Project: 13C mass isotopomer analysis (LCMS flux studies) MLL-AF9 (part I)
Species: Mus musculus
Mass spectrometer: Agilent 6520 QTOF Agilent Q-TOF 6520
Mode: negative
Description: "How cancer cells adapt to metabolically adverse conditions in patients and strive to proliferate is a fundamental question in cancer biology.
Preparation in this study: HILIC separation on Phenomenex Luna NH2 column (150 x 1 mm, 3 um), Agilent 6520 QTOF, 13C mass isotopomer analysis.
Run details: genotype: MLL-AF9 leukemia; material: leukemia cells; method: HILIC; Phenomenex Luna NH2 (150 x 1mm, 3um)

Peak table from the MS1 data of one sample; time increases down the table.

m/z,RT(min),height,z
744.554,27.59,2.0e3,-
791.163,27.59,1.8e3,1
405.031,27.59,1.6e3,-
257.923,27.59,1.3e3,-
419.082,27.61,4.5e3,-
623.103,27.61,1.8e3,1
739.509,27.61,1.5e3,-
622.111,27.61,1.3e3,-
473.088,27.61,1.3e3,-
731.090,27.61,1.3e3,-
129.091,27.61,1.3e3,-
504.095,27.61,1.2e3,-
272.154,27.61,1.2e3,-
446.230,27.61,1.2e3,-
671.463,27.62,5.1e3,-
599.106,27.62,4.6e3,1
480.104,27.62,2.8e3,-
420.085,27.62,2.2e3,-
121.030,27.62,1.2e3,-
651.139,27.62,1.2e3,1
617.119,27.64,4.0e3,1
345.085,27.64,2.8e3,-
621.115,27.64,2.6e3,-
210.933,27.64,1.7e3,-
716.067,27.64,1.4e3,-
347.090,27.64,1.2e3,-
529.286,27.64,1.2e3,-
619.128,27.66,1.9e3,-
768.531,27.66,1.3e3,-
861.544,27.67,3.9e3,1
273.153,27.67,1.2e3,-
713.061,27.69,3.0e3,1
211.078,27.71,4.4e3,1
580.091,27.71,3.8e3,-
848.550,27.71,3.7e3,-
289.058,27.71,2.4e3,1
868.490,27.71,2.0e3,1
463.277,27.71,1.7e3,-
748.520,27.71,1.6e3,-
814.539,27.72,1.3e3,-
725.447,27.74,3.3e3,1
445.223,27.74,2.7e3,-
959.016,27.76,3.5e3,-
776.543,27.76,1.6e3,-
613.159,27.77,4.8e3,1
482.251,27.77,3.1e3,-
671.135,27.77,2.6e3,-
751.457,27.77,2.5e3,1
617.126,27.77,1.6e3,-
749.495,27.77,1.4e3,-
959.522,27.81,2.2e3,-
823.547,27.81,1.5e3,-
343.082,27.82,2.1e3,-
885.542,27.82,1.6e3,-
487.274,27.82,1.6e3,-
419.253,27.82,1.5e3,-
852.136,27.82,1.2e3,-
846.489,27.84,3.2e3,-
343.086,27.84,2.3e3,-
700.499,27.86,3.1e3,1
847.565,27.86,2.6e3,-
483.152,27.86,1.3e3,-
860.460,27.87,2.3e3,-
845.492,27.89,2.6e3,-
330.976,27.89,1.4e3,-
946.011,27.89,1.3e3,-
268.154,27.89,1.2e3,-
774.529,27.91,2.6e3,-
792.165,27.91,1.3e3,-
673.126,27.92,2.0e3,-
808.510,27.92,2.0e3,1
437.266,27.92,1.7e3,-
763.168,27.92,1.4e3,-
649.135,27.94,1.3e3,-
458.230,27.94,1.2e3,-
716.515,27.96,1.3e3,-
483.253,27.96,1.2e3,-
844.490,27.97,5.3e3,-
850.555,27.97,2.6e3,-
525.111,27.97,1.9e3,-
847.574,27.99,3.1e3,-
463.281,27.99,1.8e3,-
457.247,27.99,1.5e3,-
531.087,27.99,1.5e3,-
459.020,27.99,1.3e3,-
871.569,28.01,4.8e3,1
312.169,28.01,1.2e3,-
849.553,28.02,4.9e3,-
790.538,28.02,1.7e3,-
674.125,28.02,1.2e3,-
719.173,28.04,5.7e3,-
789.080,28.04,2.3e3,-
890.592,28.04,1.2e3,-
836.119,28.06,2.3e3,1
529.078,28.06,1.8e3,-
697.478,28.06,1.6e3,-
852.140,28.06,1.4e3,-
741.168,28.07,5.1e3,1
595.123,28.07,1.3e3,-
471.259,28.09,2.1e3,-
487.282,28.09,1.5e3,-
482.753,28.09,1.4e3,2
268.151,28.09,1.2e3,-
503.269,28.09,1.2e3,-
543.136,28.11,4.9e3,-
541.162,28.11,4.8e3,1
581.109,28.11,3.6e3,-
847.593,28.11,3.2e3,-
873.581,28.11,1.7e3,-
911.565,28.11,1.4e3,1
833.119,28.12,5.2e3,1
256.234,28.12,1.4e3,-
871.683,28.12,1.3e3,-
720.176,28.14,3.2e3,1
545.127,28.14,2.6e3,1
851.146,28.14,2.5e3,-
945.514,28.14,1.6e3,-
257.924,28.14,1.2e3,-
445.228,28.16,3.3e3,-
739.179,28.16,3.0e3,1
793.180,28.16,3.0e3,1
286.099,28.16,1.3e3,-
851.554,28.16,1.2e3,-
271.156,28.17,2.6e3,-
525.101,28.17,2.4e3,-
853.135,28.17,1.6e3,-
688.491,28.19,3.2e3,-
848.591,28.19,2.1e3,-
779.150,28.19,1.8e3,-
852.152,28.19,1.4e3,-
791.195,28.21,3.2e3,-
544.124,28.21,1.2e3,-
738.506,28.22,4.0e3,1
825.546,28.24,3.1e3,-
162.837,28.24,1.2e3,-
844.593,28.29,1.7e3,-
792.183,28.29,1.4e3,-
487.277,28.29,1.4e3,-
956.980,28.29,1.3e3,-
764.530,28.31,3.8e3,-
345.083,28.31,2.7e3,-
689.491,28.31,1.7e3,-
594.156,28.31,1.5e3,-
93.034,28.31,1.4e3,-
733.216,28.34,5.4e3,1
330.916,28.34,1.4e3,-
775.543,28.36,5.6e3,-
593.156,28.36,4.5e3,-
765.533,28.36,1.9e3,-
739.511,28.37,1.9e3,-
591.399,28.41,2.3e3,1
359.118,28.41,1.4e3,-
774.531,28.42,5.0e3,-
801.550,28.42,3.4e3,-
763.171,28.42,1.3e3,1
273.155,28.42,1.2e3,-
227.200,28.44,1.5e3,-
517.269,28.44,1.4e3,-
446.231,28.44,1.4e3,-
814.552,28.46,4.8e3,-
463.142,28.46,3.8e3,1
662.223,28.46,3.0e3,-
263.003,28.46,1.2e3,-
716.513,28.47,2.7e3,-
583.200,28.47,1.4e3,1
331.103,28.47,1.3e3,-
804.563,28.49,1.9e3,-
875.565,28.49,1.6e3,-
815.189,28.49,1.5e3,-
595.126,28.49,1.3e3,-
392.290,28.51,3.7e3,-
331.267,28.51,3.0e3,-
778.555,28.51,2.0e3,-
766.536,28.51,1.3e3,-
794.304,28.51,1.2e3,1
345.089,28.54,2.6e3,-
802.570,28.54,1.8e3,-
795.189,28.54,1.5e3,1
268.155,28.54,1.2e3,-
847.625,28.56,3.1e3,-
815.557,28.56,1.8e3,-
798.553,28.56,1.6e3,-
907.140,28.59,4.7e3,-
330.916,28.59,1.4e3,-
931.991,28.59,1.2e3,-
466.135,28.61,3.8e3,-
852.171,28.61,2.0e3,-
653.118,28.61,1.7e3,-
864.220,28.61,1.5e3,1
801.134,28.61,1.5e3,-
210.929,28.61,1.2e3,-
649.136,28.62,5.2e3,-
909.140,28.62,4.1e3,1
861.223,28.62,3.7e3,-
423.091,28.62,1.8e3,-
862.583,28.62,1.7e3,-
751.452,28.62,1.4e3,-
543.100,28.62,1.4e3,-
312.908,28.62,1.2e3,-
737.197,28.62,1.2e3,-
330.082,28.62,1.2e3,-
725.493,28.64,2.0e3,-
446.236,28.64,1.7e3,-
483.135,28.64,1.3e3,-
399.051,28.66,5.4e3,1
651.137,28.66,4.1e3,1
863.222,28.66,2.9e3,-
580.079,28.66,2.7e3,-
471.257,28.66,1.7e3,-
807.236,28.66,1.4e3,1
359.115,28.66,1.4e3,-
388.132,28.66,1.2e3,-
256.235,28.66,1.2e3,-
741.525,28.67,5.5e3,-
581.074,28.67,3.6e3,1
345.082,28.67,2.9e3,-
773.546,28.67,2.7e3,-
617.151,28.67,1.5e3,-
136.891,28.67,1.3e3,-
572.484,28.67,1.2e3,-
650.137,28.69,3.4e3,-
274.051,28.69,1.7e3,-
447.224,28.69,1.2e3,-
257.925,28.69,1.2e3,-
459.019,28.69,1.2e3,-
199.804,28.69,1.2e3,-
776.549,28.71,2.6e3,-
617.417,28.71,2.6e3,-
862.224,28.71,2.5e3,-
371.241,28.71,1.4e3,-
931.491,28.71,1.4e3,-
329.091,28.71,1.3e3,-
605.453,28.71,1.2e3,-
913.242,28.72,3.9e3,1
359.120,28.72,1.5e3,-
908.141,28.74,3.5e3,-
593.129,28.74,2.0e3,-
446.232,28.74,1.6e3,-
326.034,28.76,2.4e3,-
666.188,28.76,2.4e3,-
659.489,28.76,1.2e3,-
772.544,28.77,5.5e3,-
347.089,28.79,1.4e3,-
339.201,28.81,1.8e3,-
445.233,28.82,5.1e3,1
742.530,28.84,1.8e3,-
737.206,28.84,1.6e3,-
1030.199,28.84,1.6e3,-
667.178,28.84,1.3e3,-
722.199,28.86,2.6e3,-
804.570,28.86,1.9e3,-
618.422,28.86,1.2e3,-
329.094,28.86,1.2e3,-
331.108,28.87,1.3e3,-
176.046,28.89,1.3e3,-
653.098,28.89,1.2e3,-
583.521,28.92,1.5e3,-
723.197,28.92,1.4e3,1
330.919,28.92,1.3e3,-
811.961,28.94,1.4e3,1
249.973,28.96,1.7e3,-
466.125,28.97,3.2e3,-
912.257,28.97,1.6e3,-
143.107,28.99,2.1e3,-
579.509,29.01,2.6e3,-
862.601,29.01,2.0e3,-
261.056,29.01,1.3e3,-
673.248,29.02,3.9e3,1
121.030,29.02,1.3e3,-
973.218,29.02,1.2e3,-
697.472,29.02,1.2e3,-
417.320,29.04,5.7e3,1
516.278,29.04,1.2e3,-
921.190,29.06,1.8e3,-
470.256,29.06,1.6e3,-
1047.212,29.06,1.3e3,-
841.562,29.06,1.3e3,-
471.252,29.06,1.2e3,-
856.279,29.07,2.1e3,-
394.278,29.07,1.9e3,-
339.197,29.07,1.9e3,-
923.190,29.07,1.6e3,-
274.049,29.09,1.5e3,-
862.612,29.11,2.1e3,-
1045.210,29.11,1.2e3,-
922.191,29.12,1.4e3,-
633.481,29.14,2.2e3,-
174.956,29.14,1.4e3,-
981.146,29.14,1.2e3,-
770.196,29.16,2.9e3,-
516.153,29.16,1.2e3,-
444.236,29.17,1.9e3,-
232.924,29.17,1.5e3,-
561.316,29.17,1.3e3,-
915.242,29.19,2.0e3,-
1030.195,29.21,2.6e3,-
584.526,29.21,1.9e3,-
937.495,29.22,1.3e3,-
329.090,29.24,1.2e3,-
331.272,29.24,1.2e3,-
771.198,29.26,3.8e3,-
359.117,29.26,1.7e3,-
280.982,29.26,1.4e3,-
769.193,29.27,4.4e3,-
197.806,29.27,1.6e3,-
922.526,29.27,1.4e3,-
868.576,29.27,1.3e3,1
775.165,29.29,2.0e3,-
643.433,29.29,1.9e3,1
981.277,29.29,1.5e3,1
467.136,29.29,1.4e3,-
746.544,29.29,1.3e3,-
444.239,29.31,1.8e3,-
735.233,29.31,1.3e3,1
659.495,29.31,1.3e3,-
1027.196,29.32,5.0e3,-
1029.195,29.32,4.1e3,-
772.201,29.32,2.0e3,-
1031.196,29.32,1.6e3,1
236.178,29.32,1.2e3,-
921.523,29.34,2.7e3,-
466.170,29.36,2.2e3,-
586.529,29.36,1.5e3,1
923.523,29.36,1.2e3,-
583.523,29.37,1.4e3,-
983.276,29.37,1.3e3,-
249.160,29.37,1.2e3,-
878.599,29.39,1.5e3,1
331.269,29.39,1.3e3,-
1028.198,29.41,3.7e3,-
774.168,29.44,1.7e3,-
271.152,29.44,1.6e3,-
249.976,29.47,1.3e3,-
331.102,29.47,1.2e3,-
581.516,29.54,2.1e3,-
249.975,29.54,1.5e3,-
236.176,29.56,1.2e3,-
441.256,29.57,2.2e3,-
772.195,29.57,1.3e3,-
771.538,29.57,1.2e3,-
783.245,29.61,3.6e3,1
345.084,29.61,2.5e3,-
603.297,29.61,1.3e3,-
737.210,29.62,2.3e3,1
466.173,29.64,2.1e3,-
393.279,29.64,1.2e3,-
846.644,29.66,3.3e3,-
891.592,29.67,4.5e3,-
739.205,29.67,1.6e3,1
400.053,29.67,1.5e3,-
578.505,29.69,5.3e3,-
504.095,29.69,1.5e3,-
330.289,29.69,1.3e3,-
768.532,29.71,5.6e3,-
345.089,29.71,2.2e3,-
678.474,29.71,1.4e3,-
365.263,29.72,4.6e3,1
787.232,29.72,1.2e3,-
329.286,29.74,4.1e3,-
211.080,29.74,1.6e3,-
249.973,29.74,1.3e3,-
330.973,29.74,1.3e3,-
59.014,29.76,4.9e3,-
271.154,29.76,1.5e3,-
173.956,29.76,1.2e3,-
380.976,29.76,1.2e3,-
249.975,29.77,1.3e3,-
601.232,29.77,1.2e3,-
769.535,29.79,2.9e3,-
582.519,29.79,2.7e3,-
572.480,29.79,1.7e3,-
466.141,29.81,2.5e3,-
725.512,29.82,2.4e3,-
798.549,29.84,2.3e3,-
274.050,29.84,1.6e3,-
849.644,29.86,1.9e3,-
778.554,29.86,1.7e3,-
479.169,29.86,1.5e3,-
580.513,29.87,3.9e3,-
256.235,29.87,1.3e3,-
241.216,29.87,1.2e3,-
892.595,29.89,1.5e3,-
856.297,29.89,1.3e3,-
746.552,29.91,1.3e3,-
1043.246,29.94,1.2e3,-
792.571,29.96,3.8e3,-
834.284,29.96,2.9e3,1
762.556,29.96,2.8e3,-
725.521,29.96,2.7e3,-
796.308,29.97,1.7e3,-
331.101,29.97,1.2e3,-
281.247,30.01,1.2e3,-
780.476,30.02,1.7e3,-
297.152,30.04,1.8e3,-
525.141,30.04,1.4e3,-
345.089,30.06,2.2e3,-
303.230,30.06,1.4e3,-
347.088,30.06,1.2e3,-
289.056,30.07,2.5e3,-
763.558,30.07,1.6e3,-
